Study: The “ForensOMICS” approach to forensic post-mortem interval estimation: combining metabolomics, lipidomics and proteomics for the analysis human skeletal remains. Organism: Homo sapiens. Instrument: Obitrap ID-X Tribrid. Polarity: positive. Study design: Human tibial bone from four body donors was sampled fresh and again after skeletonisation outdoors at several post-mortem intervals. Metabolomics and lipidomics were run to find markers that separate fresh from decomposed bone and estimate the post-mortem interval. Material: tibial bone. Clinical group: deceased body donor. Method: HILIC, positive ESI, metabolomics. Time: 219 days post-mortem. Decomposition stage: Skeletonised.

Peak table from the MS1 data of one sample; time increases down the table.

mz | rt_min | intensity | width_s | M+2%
611.889 | 12.89 | 8.4e4 | 5 | -
334.961 | 12.89 | 8.4e4 | 5 | -
400.939 | 12.89 | 8.1e4 | 4 | -
201.973 | 12.89 | 7.0e4 | 3 | -
268.947 | 12.89 | 6.2e4 | 6 | -
270.945 | 12.89 | 5.7e4 | 4 | -
309.974 | 12.89 | 5.6e4 | 4 | -
414.919 | 12.89 | 5.4e4 | 4 | -
425.952 | 12.89 | 5.4e4 | 4 | -
429.934 | 12.89 | 5.4e4 | 5 | -
300.936 | 12.89 | 5.1e4 | 8 | -
260.010 | 12.89 | 5.0e4 | 5 | -
638.883 | 12.89 | 4.8e4 | 4 | -
298.940 | 12.89 | 4.7e4 | 4 | -
401.940 | 12.89 | 4.5e4 | 5 | -
366.928 | 12.89 | 4.5e4 | 7 | -
361.936 | 12.89 | 4.4e4 | 8 | -
840.846 | 12.89 | 4.4e4 | 4 | -
184.959 | 12.89 | 4.2e4 | 4 | -
297.943 | 12.89 | 4.2e4 | 5 | -
424.956 | 12.89 | 4.0e4 | 5 | -
378.996 | 12.89 | 4.0e4 | 5 | -
109.024 | 12.89 | 3.8e4 | 6 | -
275.950 | 12.89 | 3.7e4 | 7 | -
699.873 | 12.89 | 3.6e4 | 5 | -
647.837 | 12.89 | 3.4e4 | 4 | -
187.056 | 12.89 | 3.2e4 | 5 | -
130.159 | 12.90 | 2.4e5 | 19 | -
170.041 | 12.90 | 1.2e5 | 5 | -
200.973 | 12.90 | 1.2e5 | 5 | -
315.954 | 12.90 | 1.1e5 | 5 | -
293.961 | 12.90 | 1.1e5 | 8 | -
218.983 | 12.90 | 1.1e5 | 6 | -
245.994 | 12.90 | 7.5e4 | 5 | -
382.928 | 12.90 | 6.3e4 | 5 | -
333.964 | 12.90 | 5.9e4 | 5 | -
428.933 | 12.90 | 5.8e4 | 5 | -
311.970 | 12.90 | 5.7e4 | 9 | -
216.000 | 12.90 | 4.8e4 | 10 | -
386.923 | 12.90 | 4.5e4 | 7 | -
283.026 | 12.90 | 4.4e4 | 3 | -
365.931 | 12.90 | 4.3e4 | 8 | -
514.918 | 12.90 | 3.6e4 | 5 | -
220.981 | 12.90 | 3.5e4 | 5 | -
451.949 | 12.90 | 3.4e4 | 6 | -
219.984 | 12.90 | 3.4e4 | 4 | -
518.890 | 12.90 | 3.3e4 | 5 | -
383.929 | 12.90 | 3.2e4 | 5 | -
272.941 | 12.91 | 1.7e5 | 8 | -
496.908 | 12.91 | 1.5e5 | 5 | -
524.903 | 12.91 | 9.7e4 | 5 | -
147.025 | 12.91 | 8.4e4 | 6 | -
426.900 | 12.91 | 6.9e4 | 7 | 48
614.885 | 12.91 | 6.5e4 | 4 | -
239.016 | 12.91 | 6.0e4 | 9 | -
384.953 | 12.91 | 5.2e4 | 6 | -
216.950 | 12.91 | 5.0e4 | 10 | -
533.717 | 12.91 | 4.4e4 | 10 | -
318.974 | 12.91 | 4.1e4 | 9 | -
252.947 | 12.91 | 4.0e4 | 9 | -
141.051 | 12.91 | 3.9e4 | 5 | -
696.873 | 12.91 | 3.9e4 | 4 | -
478.911 | 12.91 | 3.9e4 | 8 | -
459.904 | 12.91 | 3.5e4 | 7 | -
313.968 | 12.91 | 3.4e4 | 6 | -
697.874 | 12.91 | 3.1e4 | 5 | -
549.871 | 12.91 | 3.1e4 | 5 | -
154.036 | 12.92 | 6.1e4 | 6 | -
147.030 | 12.92 | 5.2e4 | 7 | -
704.510 | 12.92 | 3.8e4 | 2 | -
269.961 | 12.92 | 3.3e4 | 8 | -
565.361 | 12.92 | 3.1e4 | 2 | -
250.949 | 12.92 | 1.0e5 | 9 | -
151.042 | 12.92 | 6.4e4 | 5 | -
153.039 | 12.92 | 5.7e4 | 3 | -
173.459 | 12.92 | 4.3e4 | 6 | -
179.981 | 12.93 | 5.7e4 | 10 | -
563.402 | 12.93 | 3.8e4 | 4 | -
198.940 | 12.93 | 3.5e4 | 8 | -
413.870 | 12.94 | 4.9e4 | 8 | -
364.930 | 12.95 | 7.6e4 | 8 | -
340.916 | 12.95 | 5.2e4 | 8 | -
111.012 | 12.96 | 5.9e4 | 3 | -
297.932 | 12.97 | 5.4e4 | 8 | 41
791.559 | 12.98 | 4.4e4 | 2 | -
318.937 | 12.98 | 3.7e4 | 7 | -
682.496 | 13.03 | 3.1e4 | 20 | -
266.927 | 13.04 | 4.9e4 | 14 | -
114.066 | 13.04 | 3.6e4 | 26 | -
121.966 | 13.08 | 7.5e4 | 179 | -
342.139 | 13.09 | 3.6e4 | 5 | -
130.159 | 13.12 | 2.0e5 | 9 | -
142.938 | 13.22 | 5.2e4 | 30 | -
130.159 | 13.23 | 1.7e5 | 4 | -
164.920 | 13.27 | 5.8e4 | 27 | -
303.883 | 13.31 | 4.0e4 | 14 | -
121.966 | 13.38 | 7.1e4 | 35 | -
712.006 | 13.39 | 4.2e4 | 4 | -
130.159 | 13.40 | 2.0e5 | 7 | -
118.086 | 13.40 | 1.9e5 | 26 | -
